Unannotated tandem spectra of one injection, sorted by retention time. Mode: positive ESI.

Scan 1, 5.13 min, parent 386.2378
# over 25%
353.250, 369.244, 386.240
# up to 25%
107.091, 135.120, 145.095, 147.120, 157.105, 161.134, 169.101, 171.118, 175.118, 185.131, 223.157, 227.183, 265.172, 273.189, 309.187, 333.224, 335.238, 351.233, 351.261, 355.258, 369.208, 370.245, 371.263, 384.187, 384.300

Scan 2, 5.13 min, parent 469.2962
# over 25%
355.268, 373.274, 410.263, 411.221, 419.265, 429.235, 431.274, 437.277, 446.288, 447.241, 448.245, 465.255, 466.261
# up to 25%
159.119, 211.147, 391.283, 392.247, 401.258, 401.755, 410.762, 411.264, 413.307, 419.766, 428.271, 430.237, 431.318, 437.781, 457.787

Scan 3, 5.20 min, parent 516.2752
# over 25%
162.114, 516.279
# up to 25%
163.119, 355.170, 457.204, 458.205

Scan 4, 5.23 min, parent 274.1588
# over 25%
161.137, 191.108, 198.095, 223.121, 224.126, 232.123, 233.131, 244.077, 250.136, 253.142, 263.158, 272.163
# up to 25%
84.084, 117.073, 128.099, 129.104, 132.083, 146.076, 147.119, 149.133, 161.068, 168.079, 185.079, 196.101, 200.119, 213.099, 238.146, 242.144

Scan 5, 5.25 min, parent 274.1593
# over 25%
81.068, 159.125, 161.105, 174.082, 191.109, 199.063, 201.122, 203.066, 206.799, 223.126, 224.125, 233.125, 237.162, 239.256, 245.138, 250.138, 252.150, 253.116, 253.151, 254.150, 255.160, 259.176, 260.147, 262.147, 262.840, 265.150, 272.152, 274.159

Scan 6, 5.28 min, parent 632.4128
# over 25%
355.267, 447.243, 632.412
# up to 25%
159.115, 162.116, 180.107, 204.100, 247.176, 301.156, 303.168, 327.173, 355.216, 356.268, 373.275, 391.289, 427.219, 429.233, 430.244, 446.281, 447.179, 448.250, 465.250, 483.261, 605.398, 605.887, 606.411, 614.399, 629.372

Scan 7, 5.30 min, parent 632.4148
# over 25%
355.266, 373.275, 447.240, 632.407
# up to 25%
159.121, 180.106, 202.085, 220.093, 299.142, 301.156, 303.172, 319.245, 324.159, 347.156, 356.263, 411.217, 429.229, 430.243, 445.229, 446.283, 448.244, 465.255, 466.262, 483.268, 596.906, 605.407, 614.422, 615.405

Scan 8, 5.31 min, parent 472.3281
# over 25%
431.282, 446.276, 447.246, 472.330
# up to 25%
81.071, 85.029, 144.104, 145.050, 180.103, 265.221, 266.165, 355.266, 356.264, 373.276, 374.285, 410.766, 411.220, 411.256, 419.264, 419.767, 429.234, 432.281, 437.278, 437.779, 446.788, 448.260, 449.286, 465.254

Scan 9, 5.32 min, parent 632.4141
# over 25%
355.265, 373.277, 447.243, 632.415
# up to 25%
159.117, 162.116, 180.103, 301.155, 303.167, 356.266, 374.279, 391.289, 393.210, 410.759, 411.220, 412.225, 429.228, 430.235, 448.248, 465.258, 466.263, 605.396, 605.906, 614.409, 614.907, 623.412, 623.909, 629.334

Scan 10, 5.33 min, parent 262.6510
# over 25%
206.118, 224.129, 233.134, 242.135
# up to 25%
81.073, 116.986, 123.095, 129.065, 134.044, 136.096, 137.061, 150.067, 154.093, 165.167, 170.091, 174.089, 177.088, 181.082, 187.092, 196.097, 201.066, 215.117, 223.122, 225.752, 232.126, 245.109, 251.149, 261.129

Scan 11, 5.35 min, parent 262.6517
# over 25%
95.083, 183.086, 215.124, 224.128, 232.121, 233.131, 242.140, 251.149, 261.126
# up to 25%
142.052, 144.065, 148.128, 154.084, 159.120, 161.136, 169.064, 170.075, 191.141, 198.105, 206.113, 207.048, 207.121, 213.082, 220.141, 226.085, 235.069, 240.122, 254.151

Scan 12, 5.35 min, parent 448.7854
# over 25%
355.263, 419.264, 428.270, 428.773, 437.278, 437.781, 446.284, 446.772, 447.245
# up to 25%
119.087, 133.069, 133.105, 145.102, 159.119, 356.267, 357.115, 373.282, 393.222, 395.294, 401.249, 410.257, 411.232, 413.301, 415.321, 419.768, 429.237, 431.311, 433.339

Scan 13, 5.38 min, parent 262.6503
# over 25%
224.128, 233.134, 243.221, 251.146, 261.131
# up to 25%
107.084, 129.070, 148.067, 152.095, 155.038, 162.119, 170.082, 175.158, 183.066, 183.120, 197.112, 206.119, 206.174, 213.077, 217.074, 227.126, 232.124, 234.134, 240.231, 242.152, 245.229, 251.221, 253.822

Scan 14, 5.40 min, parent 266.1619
# over 25%
224.128, 233.131, 236.143, 242.139, 245.142
# up to 25%
81.067, 85.029, 91.052, 95.084, 107.083, 121.104, 124.127, 129.104, 132.093, 145.100, 150.067, 161.059, 171.091, 192.094, 197.133, 204.097, 206.117, 211.128, 226.127, 244.823, 251.128, 256.163, 263.155

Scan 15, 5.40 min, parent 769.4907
# over 25%
279.235, 355.267, 373.276
# up to 25%
131.073, 158.097, 180.104, 209.155, 224.173, 276.200, 280.237, 282.120, 287.191, 296.134, 299.144, 334.130, 337.253, 343.169, 344.179, 356.268, 357.264, 359.182, 374.279, 391.268, 407.277, 476.186, 482.242, 564.273, 593.334

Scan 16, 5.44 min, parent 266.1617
# over 25%
224.128, 233.135, 236.136, 242.137
# up to 25%
85.027, 104.999, 107.089, 110.957, 123.045, 144.098, 160.067, 169.104, 170.082, 185.093, 191.145, 197.108, 202.115, 206.121, 208.094, 215.122, 225.790, 234.130, 245.149, 246.133, 247.175, 251.103, 254.153, 263.147

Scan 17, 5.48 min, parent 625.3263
# over 25%
482.231, 500.242, 625.324
# up to 25%
180.105, 228.125, 301.161, 303.171, 309.182, 313.164, 325.117, 329.175, 404.218, 464.214, 464.249, 467.214, 468.213, 480.213, 501.248, 590.302, 605.295, 605.329, 606.304, 608.313, 622.020, 622.305, 622.358, 623.257, 623.388

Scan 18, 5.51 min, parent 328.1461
# over 25%
268.124, 298.133, 328.143
# up to 25%
81.070, 86.105, 97.066, 109.095, 126.093, 137.052, 163.114, 190.207, 199.150, 202.105, 208.098, 209.109, 222.186, 222.244, 232.120, 237.145, 238.113, 257.121, 263.235, 264.079, 269.131, 275.131, 292.836, 301.233, 312.204

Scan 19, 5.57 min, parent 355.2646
# over 25%
213.167, 337.247, 355.265
# up to 25%
108.096, 109.102, 119.085, 127.078, 131.086, 135.117, 137.101, 143.083, 147.119, 183.119, 189.159, 198.078, 217.127, 247.164, 259.170, 260.180, 263.240, 276.206, 301.222, 318.256, 320.197, 330.206, 338.123, 339.293, 353.232

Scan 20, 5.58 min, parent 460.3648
# over 25%
460.364
# up to 25%
84.079, 85.029, 95.088, 123.117, 125.099, 127.079, 144.100, 147.082, 153.127, 161.102, 162.116, 268.130, 273.152, 283.198, 295.202, 315.103, 395.268, 400.178, 417.762, 426.715, 441.274, 443.238, 443.283, 446.257, 458.250, 458.348, 458.770

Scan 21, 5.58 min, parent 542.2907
# over 25%
162.115, 542.293
# up to 25%
132.103, 142.028, 163.119, 483.215, 484.218, 539.293

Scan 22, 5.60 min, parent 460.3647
# over 25%
460.363
# up to 25%
85.030, 125.097, 143.091, 153.130, 162.113, 177.165, 180.101, 181.160, 261.081, 265.166, 267.173, 281.253, 286.197, 289.214, 310.229, 313.221, 317.182, 335.189, 358.204, 375.939, 398.699, 400.190, 423.287, 440.237, 457.324, 458.221, 458.309

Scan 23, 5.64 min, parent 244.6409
# over 25%
224.126, 233.132, 242.138
# up to 25%
107.088, 158.024, 159.039, 159.117, 161.078, 169.073, 170.083, 171.116, 175.047, 180.093, 183.176, 193.101, 193.776, 196.778, 203.143, 206.121, 215.125, 224.096, 226.216, 233.061, 233.837, 234.132, 235.130, 239.090, 243.136

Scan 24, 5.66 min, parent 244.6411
# over 25%
233.133, 242.138
# up to 25%
81.070, 144.106, 161.070, 169.107, 183.112, 191.104, 197.107, 199.144, 199.228, 203.110, 206.113, 215.121, 224.127, 225.131, 234.137, 242.077, 243.132

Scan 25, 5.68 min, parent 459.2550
# over 25%
162.115, 459.253
# up to 25%
85.029, 163.118, 298.150, 355.268, 400.182, 456.325, 457.230, 457.296

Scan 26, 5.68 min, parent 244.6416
# over 25%
224.128, 233.136, 242.139
# up to 25%
79.054, 81.072, 119.086, 130.049, 141.076, 146.112, 156.122, 162.118, 167.040, 169.107, 170.082, 170.113, 175.039, 187.093, 190.095, 190.120, 197.102, 198.223, 203.047, 206.116, 215.118, 234.130, 240.724, 242.094, 243.139

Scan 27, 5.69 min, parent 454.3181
# over 25%
454.316
# up to 25%
85.028, 123.059, 131.092, 135.079, 137.100, 145.102, 149.135, 159.116, 162.112, 166.087, 177.130, 180.104, 222.136, 225.164, 255.099, 255.213, 257.198, 275.203, 293.195, 328.197, 355.263, 363.239, 381.318, 399.324, 400.341, 434.240, 452.298

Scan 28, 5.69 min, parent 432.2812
# over 25%
430.318, 432.284
# up to 25%
85.028, 109.103, 121.103, 123.120, 145.102, 159.112, 162.114, 180.105, 223.205, 229.166, 269.199, 287.187, 287.222, 288.236, 303.176, 355.268, 395.297, 396.294, 413.305, 414.309, 415.326

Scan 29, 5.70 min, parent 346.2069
# over 25%
81.069, 85.028, 109.103, 135.127, 145.101, 146.061, 147.117, 149.129, 161.079, 176.098, 189.167, 197.175, 207.176, 209.080, 209.098, 218.082, 221.096, 241.239, 261.126, 329.194, 346.207
# up to 25%
131.086, 169.148, 175.087, 177.096, 180.112, 191.190, 327.102

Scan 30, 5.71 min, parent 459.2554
# over 25%
162.114, 459.255
# up to 25%
120.080, 124.076, 145.105, 147.120, 159.121, 163.119, 172.096, 185.138, 199.152, 215.109, 216.132, 223.124, 268.181, 298.151, 304.173, 316.163, 339.237, 355.268, 400.180, 401.262, 418.203, 439.258, 456.337, 457.232, 457.286, 457.329

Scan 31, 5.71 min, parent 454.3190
# over 25%
454.321
# up to 25%
81.070, 85.029, 121.100, 123.056, 130.088, 130.899, 133.103, 145.103, 148.080, 162.113, 166.094, 173.135, 177.129, 180.107, 214.092, 215.181, 237.090, 244.136, 256.158, 279.160, 303.191, 313.179, 355.259, 373.274, 381.323, 437.254, 452.162

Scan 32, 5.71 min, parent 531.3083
# over 25%
397.315, 413.306, 414.309, 415.319, 531.311
# up to 25%
85.028, 121.100, 145.103, 147.122, 151.121, 162.115, 171.117, 213.168, 227.181, 241.153, 251.186, 273.189, 309.211, 355.267, 370.164, 377.283, 395.294, 396.300, 398.313, 416.328, 445.226, 529.304, 529.368

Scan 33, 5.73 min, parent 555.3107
# over 25%
455.312, 456.319, 555.310
# up to 25%
85.030, 131.070, 135.119, 142.026, 146.060, 189.114, 199.152, 203.182, 235.113, 263.122, 357.275, 373.277, 378.261, 395.302, 409.202, 447.348, 454.307, 457.321, 473.324, 491.211, 495.257, 535.294, 552.335, 553.268, 553.335

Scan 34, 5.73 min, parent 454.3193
# over 25%
454.319
# up to 25%
75.053, 85.027, 136.078, 157.098, 161.133, 162.115, 170.069, 173.132, 195.141, 201.128, 233.155, 244.855, 247.208, 275.206, 299.172, 316.166, 333.198, 335.202, 355.264, 359.236, 382.190, 417.343, 417.407, 436.218, 443.262, 452.157, 452.274

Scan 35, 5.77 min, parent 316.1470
# over 25%
180.104, 222.046
# up to 25%
133.101, 151.063, 171.057, 175.122, 187.146, 204.039, 209.067, 215.176, 216.198, 223.812, 233.134, 233.220, 240.056, 245.152, 256.267, 270.116, 270.776, 273.093, 276.875, 281.254, 293.195, 299.144, 303.166, 304.171, 314.167, 314.345

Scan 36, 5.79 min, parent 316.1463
# over 25%
180.103, 240.059
# up to 25%
109.102, 124.081, 144.114, 156.098, 162.114, 170.092, 171.105, 193.149, 196.063, 204.034, 217.133, 222.048, 224.059, 256.262, 263.152, 267.174, 295.165, 295.680, 298.158, 299.218, 301.218, 303.167, 304.171, 307.197, 310.162, 314.337

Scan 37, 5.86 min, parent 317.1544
# over 25%
180.105, 303.176
# up to 25%
120.088, 139.092, 145.049, 147.112, 154.084, 157.101, 162.096, 162.109, 181.106, 196.035, 204.043, 206.050, 216.099, 221.091, 222.047, 224.062, 240.056, 244.158, 254.106, 258.067, 270.151, 282.231, 287.725, 300.293, 303.140, 315.240

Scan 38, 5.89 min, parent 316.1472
# over 25%
180.105, 303.173
# up to 25%
120.084, 124.073, 126.092, 130.091, 135.118, 137.104, 165.126, 181.104, 196.066, 200.068, 204.034, 206.047, 222.047, 223.129, 224.062, 228.059, 239.048, 242.068, 250.164, 258.064, 273.115, 281.246, 294.850, 305.192, 309.201, 316.149

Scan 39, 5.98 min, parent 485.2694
# over 25%
162.115, 485.270
# up to 25%
163.121, 426.199, 428.302, 446.316

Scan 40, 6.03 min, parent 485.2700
# over 25%
162.115, 485.271
# up to 25%
75.025, 324.163, 342.179, 426.196, 427.207, 428.299, 482.334, 483.282, 483.364

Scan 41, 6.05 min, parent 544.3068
# over 25%
162.114, 544.306
# up to 25%
163.117, 485.231, 542.385

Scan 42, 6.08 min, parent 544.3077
# over 25%
162.115, 544.308
# up to 25%
163.117, 485.230, 486.235, 541.313

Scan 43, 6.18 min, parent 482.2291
# over 25%
152.073, 162.113, 194.082, 289.157, 301.157, 482.230
# up to 25%
86.061, 90.059, 134.062, 149.098, 163.113, 166.085, 171.121, 229.137, 271.146, 273.142, 279.236, 288.695, 290.154, 302.164, 437.268, 443.336, 445.348, 467.100, 479.317, 479.349, 480.296, 480.342

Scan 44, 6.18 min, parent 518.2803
# over 25%
413.236, 431.248, 449.259, 495.267
# up to 25%
159.119, 171.120, 353.250, 356.256, 371.218, 371.257, 373.275, 374.275, 389.269, 391.286, 395.228, 414.245, 432.254, 450.260, 467.274, 477.253, 483.393, 496.265, 497.285, 513.268, 515.276, 515.297, 515.346, 515.373

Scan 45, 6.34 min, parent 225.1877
# over 25%
225.186
# up to 25%
91.054, 98.976, 106.069, 113.062, 117.072, 119.085, 128.109, 143.102, 146.147, 153.118, 156.080, 177.071, 177.165, 182.977, 194.117, 206.042, 206.157, 216.132, 223.167

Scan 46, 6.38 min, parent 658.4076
# over 25%
122.060, 220.039, 238.052, 274.069, 658.406
# up to 25%
123.065, 124.018, 142.029, 159.118, 161.132, 175.151, 176.096, 209.149, 220.011, 221.030, 256.059, 275.074, 367.165, 367.333, 373.257, 384.903, 385.350, 386.352, 413.270, 450.735, 577.823, 655.434, 656.379

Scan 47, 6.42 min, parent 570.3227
# over 25%
162.114, 570.322
# up to 25%
163.118, 511.248

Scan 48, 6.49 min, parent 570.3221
# over 25%
162.115, 570.323
# up to 25%
163.118, 511.247, 512.252

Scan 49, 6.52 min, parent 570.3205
# over 25%
162.114, 570.320
# up to 25%
163.118, 367.207, 511.249

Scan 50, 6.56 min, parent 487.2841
# over 25%
162.115, 487.285
# up to 25%
85.027, 119.088, 135.081, 163.118, 180.104, 197.140, 284.171, 313.275, 326.180, 415.227, 416.221, 428.214, 458.524, 484.320, 485.300, 485.337

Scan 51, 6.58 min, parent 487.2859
# over 25%
162.114, 487.285
# up to 25%
119.088, 161.134, 163.116, 326.178, 344.186, 415.212, 428.209, 429.212, 484.356, 484.385

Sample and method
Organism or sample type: Mus musculus
Acquired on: maXis
Preparation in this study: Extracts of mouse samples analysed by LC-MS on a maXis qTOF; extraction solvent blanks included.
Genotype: Cd8a knockout
Model: MUP-uPA
Project: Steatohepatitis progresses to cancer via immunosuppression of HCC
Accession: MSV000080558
